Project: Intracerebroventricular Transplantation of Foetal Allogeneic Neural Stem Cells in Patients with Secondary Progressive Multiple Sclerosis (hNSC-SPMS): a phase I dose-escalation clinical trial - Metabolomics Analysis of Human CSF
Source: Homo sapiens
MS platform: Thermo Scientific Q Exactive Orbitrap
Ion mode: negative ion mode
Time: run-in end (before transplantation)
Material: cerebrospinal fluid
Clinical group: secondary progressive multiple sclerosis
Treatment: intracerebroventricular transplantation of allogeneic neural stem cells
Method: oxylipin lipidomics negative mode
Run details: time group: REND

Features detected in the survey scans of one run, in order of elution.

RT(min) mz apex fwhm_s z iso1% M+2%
1.03 182.896 2.9e4 8 - - -
1.03 387.860 2.3e4 6 - - -
1.03 403.904 2.1e4 4 - - -
1.04 225.915 6.4e4 35 - - -
1.04 379.906 4.0e4 31 - - -
1.04 251.886 2.6e4 8 - - -
1.04 232.915 2.5e4 18 - - -
1.05 316.948 7.9e4 18 - - -
1.05 183.897 5.7e4 37 - - -
1.05 136.909 4.8e4 35 - - -
1.05 139.907 4.3e4 68 - - -
1.05 213.049 4.9e4 22 - - -
1.05 397.889 3.9e4 49 - - -
1.05 225.897 3.1e4 30 - - -
1.05 144.045 2.4e4 4 - - -
1.05 202.108 2.3e4 5 - - -
1.05 190.054 2.2e4 3 - - -
1.06 248.961 1.5e5 30 - - -
1.06 267.929 9.5e4 40 - - -
1.06 335.917 7.5e4 33 - - -
1.06 307.948 4.9e4 47 - - -
1.06 156.959 3.6e4 52 - - -
1.06 136.931 3.3e4 61 - - -
1.06 396.891 2.6e4 39 - - -
1.06 125.899 2.6e4 7 - - -
1.06 595.121 2.4e4 2 - - -
1.07 158.081 7.6e4 9 - - -
1.07 180.899 6.4e4 34 - - -
1.07 171.011 3.3e4 3 - - -
1.07 226.966 3.3e4 32 - - -
1.07 196.971 2.7e4 10 - - -
1.07 117.045 2.5e4 19 - - -
1.07 260.116 2.1e4 10 - - -
1.07 316.075 2.1e4 11 - - -
1.07 116.071 2.0e4 3 - - -
1.07 225.032 2.0e4 4 - - -
1.07 180.973 1.1e5 74 - - -
1.07 209.104 2.7e4 6 - - -
1.08 394.891 2.5e4 27 - - -
1.08 378.919 2.1e4 4 - - -
1.09 199.062 2.2e4 3 - - -
1.09 247.014 3.8e4 3 - - -
1.09 188.986 3.8e4 5 - - -
1.09 206.951 3.5e4 4 - - -
1.09 258.916 1.8e4 2 - - -
1.10 175.014 2.1e5 4 - - -
1.10 185.043 2.0e5 4 - - -
1.10 229.069 1.3e5 4 - - -
1.10 177.011 7.1e4 4 - - -
1.10 383.977 3.8e4 4 - - -
1.10 204.981 3.3e4 4 - - -
1.10 257.101 3.3e4 2 - - -
1.10 243.085 2.9e4 3 - - -
1.10 200.094 2.3e4 12 - - -
1.11 136.893 5.5e4 2 - - -
1.11 209.950 3.4e4 2 - - -
1.11 210.125 2.7e4 5 - - -
1.11 237.014 2.6e4 2 - - -
1.11 216.980 2.4e4 2 - - -
1.11 114.935 4.5e4 60 - - -
1.11 241.084 3.0e4 2 - - -
1.11 168.066 2.4e4 77 - - -
1.12 228.089 2.4e4 9 - - -
1.12 125.899 2.1e4 5 - - -
1.13 331.092 2.6e4 4 - - -
1.13 214.073 2.3e4 6 - - -
1.13 158.035 2.2e4 7 - - -
1.13 263.104 2.5e5 6 1 14 -
1.13 256.121 2.2e4 9 - - -
1.13 186.067 1.9e4 4 - - -
1.14 172.991 1.4e5 5 - - -
1.14 172.051 2.6e4 12 - - -
1.14 122.024 2.5e4 53 - - -
1.14 204.089 2.5e4 17 - - -
1.14 174.077 2.1e4 6 - - -
1.15 131.035 1.1e5 14 - - -
1.15 244.120 2.6e4 23 - - -
1.15 227.094 2.3e4 16 - - -
1.15 327.923 2.2e4 4 - - -
1.15 136.893 5.2e4 3 - - -
1.15 433.014 4.2e4 4 - - -
1.15 108.055 2.3e4 5 - - -
1.15 237.099 2.3e4 9 - - -
1.15 137.046 2.0e4 6 - - -
1.16 431.017 6.0e4 4 - - -
1.16 190.073 2.3e4 14 - - -
1.16 182.900 2.0e4 4 - - -
1.16 251.115 2.0e4 6 - - -
1.17 183.067 2.5e4 20 - - -
1.17 132.044 2.4e4 76 - - -
1.17 176.998 2.2e4 5 - - -
1.17 149.035 2.1e4 15 - - -
1.17 244.998 5.0e4 3 - - -
1.17 341.908 2.3e4 8 - - -
1.17 179.071 2.3e4 5 - - -
1.17 181.061 2.2e4 7 - - -
1.17 155.951 2.0e4 3 - - -
1.18 365.888 3.5e4 28 - - -
1.18 132.066 2.1e4 3 - - -
1.19 254.927 4.3e4 39 - - -
